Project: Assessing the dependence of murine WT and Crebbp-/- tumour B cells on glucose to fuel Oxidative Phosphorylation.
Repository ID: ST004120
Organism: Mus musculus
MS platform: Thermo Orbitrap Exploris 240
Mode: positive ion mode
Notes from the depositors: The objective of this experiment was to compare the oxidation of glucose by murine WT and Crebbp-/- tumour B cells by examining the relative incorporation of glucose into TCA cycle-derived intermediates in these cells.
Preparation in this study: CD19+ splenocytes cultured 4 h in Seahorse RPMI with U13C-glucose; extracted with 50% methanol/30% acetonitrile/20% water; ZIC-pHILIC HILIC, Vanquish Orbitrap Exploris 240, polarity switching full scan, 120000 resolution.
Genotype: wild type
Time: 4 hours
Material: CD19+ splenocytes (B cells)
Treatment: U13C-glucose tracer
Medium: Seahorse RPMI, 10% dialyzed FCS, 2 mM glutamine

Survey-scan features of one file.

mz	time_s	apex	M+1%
85.076	143	1.1e6	-
175.123	148	3.5e6	-
147.092	148	3.4e6	-
98.071	148	2.6e6	-
124.087	148	1.6e6	-
103.087	148	1.6e6	-
108.081	148	1.3e6	-
74.060	148	1.3e6	-
101.071	148	1.2e6	-
162.111	148	9.1e5	-
703.575	154	1.2e6	43
161.107	155	1.4e7	12
147.092	156	8.4e6	9
100.076	156	6.7e6	-
175.123	156	5.3e6	13
122.097	156	4.5e6	10
136.112	156	2.1e6	-
108.081	156	2.1e6	-
164.143	156	2.0e6	13
150.128	156	1.7e6	-
400.244	156	1.5e6	-
496.340	157	5.0e7	28
524.371	157	4.0e7	29
400.342	157	4.3e6	22
302.305	157	3.5e6	-
522.356	157	3.3e6	31
510.356	157	3.2e6	26
372.311	157	2.3e6	22
151.097	157	1.9e6	-
482.324	157	1.7e6	22
303.309	157	1.2e6	-
244.191	157	1.2e6	-
482.361	157	1.1e6	-
226.180	157	1.0e6	-
123.055	158	1.0e7	6
326.378	158	7.3e6	22
239.139	158	6.2e6	10
228.123	158	3.0e6	-
96.045	158	2.4e6	-
260.186	158	1.8e6	-
110.065	158	1.4e6	-
203.139	158	1.3e6	-
187.108	158	1.1e6	-
298.097	158	9.1e5	-
262.144	158	8.8e5	-
234.077	159	2.1e6	-
188.092	159	1.4e6	-
104.071	161	3.8e6	-
332.331	162	1.3e6	25
170.081	162	1.6e6	9
430.389	162	1.3e6	32
95.061	162	9.9e5	-
234.077	165	3.0e6	-
112.087	166	1.5e6	-
214.091	168	1.6e6	9
104.071	169	3.7e6	-
234.077	169	3.0e6	-
95.061	169	1.0e6	-
112.087	170	1.5e6	-
445.165	171	9.3e5	14
104.071	174	3.6e6	-
304.300	174	2.7e6	23
232.154	176	1.4e6	12
95.061	177	9.4e5	-
220.118	177	1.7e6	11
104.071	180	4.1e6	-
234.077	180	2.9e6	-
100.076	181	5.0e6	-
268.104	188	2.1e6	11
175.123	189	1.3e6	-
147.092	189	9.5e5	-
214.091	190	1.5e6	-
161.107	195	2.5e6	-
100.076	203	5.2e6	-
204.123	205	3.1e6	-
100.076	206	5.3e6	-
100.076	212	5.3e6	-
234.077	212	2.4e6	-
218.139	212	1.4e6	14
175.123	212	1.3e6	-
204.123	214	3.5e6	-
202.078	214	1.4e6	-
166.086	214	1.1e6	-
239.106	214	1.1e6	-
85.076	214	9.5e5	-
104.071	215	3.8e6	-
147.092	216	9.2e5	-
204.123	219	3.5e6	-
239.106	219	1.7e6	-
166.086	219	2.1e6	2
147.092	220	9.8e5	-
175.123	221	1.3e6	-
100.076	228	5.4e6	-
147.092	228	9.6e5	-
85.076	231	1.3e6	-
103.087	231	9.3e5	-
104.071	232	3.8e6	-
147.092	233	9.8e5	-
104.071	234	4.0e6	-
204.123	236	4.0e6	-
112.087	237	1.1e6	-
100.076	238	5.3e6	-
104.071	240	3.6e6	-
98.071	240	8.7e5	-
450.194	241	3.7e6	-
161.107	241	2.6e6	-
261.088	241	1.4e6	10
342.169	241	1.2e6	14
239.106	242	1.6e7	9
104.071	242	4.0e6	-
214.091	242	1.5e6	-
477.205	243	1.1e6	18
175.123	247	1.4e6	-
112.087	247	1.1e6	-
147.092	248	9.5e5	-
104.071	250	3.9e6	-
204.123	251	9.9e6	-
100.076	254	5.3e6	-
204.123	257	1.5e7	-
234.077	257	2.2e6	-
112.087	257	1.0e6	-
132.102	260	4.2e6	7
234.077	263	2.1e6	-
214.091	263	1.9e6	8
194.085	263	1.0e6	-
204.123	263	2.7e7	-
118.086	263	1.1e6	-
104.071	265	4.1e6	-
161.107	267	2.6e6	-
171.113	268	4.4e6	-
234.077	268	2.4e6	-
194.118	268	1.1e6	-
204.123	273	5.6e7	10
118.086	273	2.5e6	-
98.071	274	3.4e6	-
85.076	274	2.4e6	-
202.078	274	1.5e6	-
124.087	274	1.4e6	-
103.087	274	1.4e6	-
104.071	277	4.2e6	-
112.087	277	1.2e6	-
100.076	278	5.3e6	-
118.086	279	5.4e6	5
214.091	280	1.5e6	7
118.086	281	5.4e6	5
132.102	282	4.5e6	7
161.107	282	2.5e6	-
147.092	282	9.7e5	-
175.123	286	1.3e6	-
112.087	286	1.1e6	-
214.091	287	1.5e6	-
147.092	287	9.1e5	-
104.071	288	4.0e6	-
171.113	289	3.9e6	-
100.076	290	5.1e6	-
147.092	292	9.2e5	-
161.107	292	2.3e6	-
85.076	292	2.0e6	-
103.087	292	1.3e6	-
98.071	292	9.4e5	-
104.071	295	4.5e6	-
234.077	296	2.2e6	-
150.058	296	1.6e6	5
175.123	296	1.2e6	-
100.076	300	5.1e6	-
248.149	302	1.7e6	13
112.087	304	1.3e6	-
98.071	304	1.0e6	-
104.071	309	5.1e6	-
234.077	309	2.4e6	-
214.091	309	1.7e6	-
202.078	311	1.4e6	-
194.118	312	9.6e5	-
95.061	313	8.9e5	-
214.091	316	1.7e6	-
194.085	316	8.7e5	-
100.076	319	5.0e6	-
85.076	320	1.5e6	-
103.087	320	1.1e6	-
98.071	320	1.1e6	-
234.077	321	2.6e6	-
112.087	321	1.4e6	-
194.085	321	9.4e5	-
104.071	322	5.4e6	-
214.091	322	1.8e6	-
104.071	326	5.6e6	-
194.085	326	1.0e6	-
175.123	326	9.7e5	-
100.076	330	4.9e6	-
175.123	330	1.0e6	-
234.077	331	2.8e6	-
194.085	334	1.2e6	-
95.061	334	1.0e6	-
126.137	335	5.1e6	-
100.076	337	4.9e6	-
214.091	337	2.3e6	-
126.137	337	7.5e6	-
80.131	338	2.2e6	-
194.085	339	1.4e6	-
175.123	340	9.7e5	-
80.131	341	4.8e6	-
194.118	341	1.1e6	-
126.137	342	3.2e7	-
100.076	342	4.6e6	-
112.087	343	1.5e6	-
80.131	344	7.3e6	-
118.086	345	2.0e6	7
234.077	346	3.0e6	-
194.085	346	2.5e6	8
202.078	346	1.6e6	-
171.113	347	5.7e6	10
126.137	348	5.7e7	0
80.131	348	1.1e7	4
214.091	348	3.7e6	-
127.140	348	3.2e6	3
125.130	348	1.6e6	9
100.076	349	4.9e6	-
116.071	350	1.1e6	-
234.077	352	2.9e6	9
112.087	352	1.5e6	-
80.131	354	5.4e6	-
116.071	354	3.9e6	-
212.099	355	1.2e6	-
445.165	356	9.6e5	-
100.076	357	4.9e6	-
116.071	359	2.3e7	-
112.087	360	1.5e6	-
161.107	360	1.5e6	-
100.076	361	4.8e6	-
95.061	361	1.1e6	-
98.071	362	1.2e6	-
327.159	364	3.4e6	13
116.071	365	4.3e7	0
104.071	365	3.5e6	-
117.074	365	2.5e6	16
116.071	371	1.9e7	-
214.091	371	2.3e6	-
104.071	373	3.9e6	-
423.183	373	1.8e6	16
234.077	375	2.7e6	-
100.076	377	5.0e6	-
161.107	377	1.4e6	-
194.118	377	1.3e6	-
214.091	378	2.8e6	-
162.112	379	1.9e6	-
90.091	380	9.1e5	-
182.081	384	1.2e6	10
100.076	386	4.8e6	-
122.081	386	1.2e6	4
212.098	388	1.2e6	12
177.043	390	9.1e5	-
162.112	391	1.4e7	8
194.118	391	1.5e6	2
340.047	393	1.3e6	-
709.073	394	3.5e6	8
338.050	394	1.7e6	-
177.043	394	1.2e6	-
179.041	394	1.2e6	-
285.047	394	1.0e6	-
713.067	395	8.6e6	7
711.070	395	7.4e6	8
717.061	395	3.9e6	6
194.118	397	1.6e6	-
160.133	397	1.5e6	10
100.076	398	4.8e6	-
214.091	399	2.6e6	1
104.071	399	2.4e6	-
234.077	400	2.5e6	-
214.091	402	3.0e6	1
194.085	403	1.2e6	-
104.071	406	5.9e6	-
112.087	406	1.3e6	-
171.113	407	4.2e6	-
194.118	407	1.8e6	-
234.077	411	3.9e6	-
214.091	411	2.9e6	-
103.087	413	9.8e5	-
85.076	413	9.8e5	-
104.071	414	7.1e6	-
100.076	414	4.6e6	-
234.077	417	4.5e6	-
194.118	417	1.9e6	-
112.087	417	1.4e6	-
214.091	417	3.1e6	-
104.071	420	7.3e6	-
194.118	420	2.0e6	-
423.183	420	2.0e6	-
234.077	424	5.6e6	-
103.087	424	9.7e5	-
120.066	427	1.0e6	-
112.087	428	1.5e6	-
315.159	429	1.4e6	13
214.091	431	3.4e6	-
445.165	431	2.2e6	15
112.087	431	1.4e6	-
95.061	431	1.0e6	-
234.077	432	7.8e6	8
171.113	432	4.7e6	-
120.066	432	2.2e6	5
194.118	432	2.2e6	-
194.085	432	1.2e6	-
250.051	432	9.3e5	8
104.071	433	7.5e6	-
100.076	433	4.6e6	-
100.076	435	4.5e6	-
104.071	438	8.0e6	-
126.022	440	4.1e6	-
214.091	440	3.3e6	-
132.066	443	6.5e6	-
202.078	445	1.5e6	-
126.022	445	1.8e7	2
100.076	445	5.0e6	-
251.037	445	3.4e6	5
501.066	445	1.7e6	11
626.081	445	1.7e6	14
376.051	445	1.1e6	7
132.066	446	1.5e7	6
343.153	446	3.1e6	13
212.095	447	9.4e7	8
194.118	447	2.2e6	-
194.085	447	1.7e6	-
132.077	449	6.7e6	-
258.110	450	1.1e7	9
100.076	450	4.7e6	-
95.061	450	1.2e6	-
90.055	452	9.6e5	5
132.077	454	2.0e7	0
234.077	454	6.7e6	8
133.080	454	8.7e5	10
104.071	456	6.4e6	-
156.077	457	1.0e6	-
234.077	458	7.0e6	8
445.165	461	2.0e6	14
156.077	461	1.2e6	9
156.077	468	9.2e5	-
130.050	469	1.1e7	6
147.076	470	5.4e7	0
171.113	470	4.9e6	-
214.091	470	3.4e6	-
148.080	470	3.2e6	3
358.164	470	2.5e6	12
169.058	470	2.5e6	6
112.087	470	2.3e6	6
194.118	470	2.2e6	-
95.061	470	1.7e6	-
84.045	470	1.5e6	4
194.085	470	1.4e6	-
130.050	471	1.3e7	5
133.061	474	3.9e6	4
348.070	476	9.7e5	13
194.118	477	1.5e6	-
104.071	478	6.6e6	-
90.055	482	1.5e6	4
104.071	483	1.4e7	5
100.076	483	4.8e6	-
194.118	483	1.5e6	-
308.091	484	1.1e7	12
148.060	484	6.0e6	-
87.044	484	1.6e6	4
86.060	484	1.5e6	3
104.071	485	1.5e7	5
330.073	485	2.2e6	12
315.159	485	1.6e6	12
519.179	485	1.3e6	19
234.077	489	4.9e6	-
214.091	489	3.3e6	10
104.071	491	5.8e6	-
171.113	491	3.8e6	-
194.085	491	1.4e6	-
84.044	491	1.3e6	7
148.060	492	3.7e7	8
130.050	492	3.7e6	6
102.055	492	1.2e6	6
359.148	493	1.5e6	15
234.077	496	5.1e6	-
250.051	497	1.1e6	10
118.061	498	2.8e6	4
134.045	502	4.3e6	-
395.161	502	3.9e6	11
206.055	502	1.3e6	5
367.139	502	1.2e6	11
184.073	503	4.7e7	5
262.051	504	3.6e6	5
134.045	505	7.9e6	10
100.076	505	4.7e6	-
148.060	505	3.2e6	-
134.045	507	1.1e7	7
88.039	507	9.9e5	5
95.061	507	9.3e5	-
104.071	510	4.8e6	-
100.076	510	4.6e6	-
100.076	513	4.4e6	-
104.071	515	5.7e6	-
234.077	515	4.3e6	-
100.076	517	4.6e6	-
104.071	519	5.5e6	-
234.077	520	4.7e6	-
184.073	523	1.8e6	-
100.076	526	4.2e6	-
234.077	526	4.6e6	-
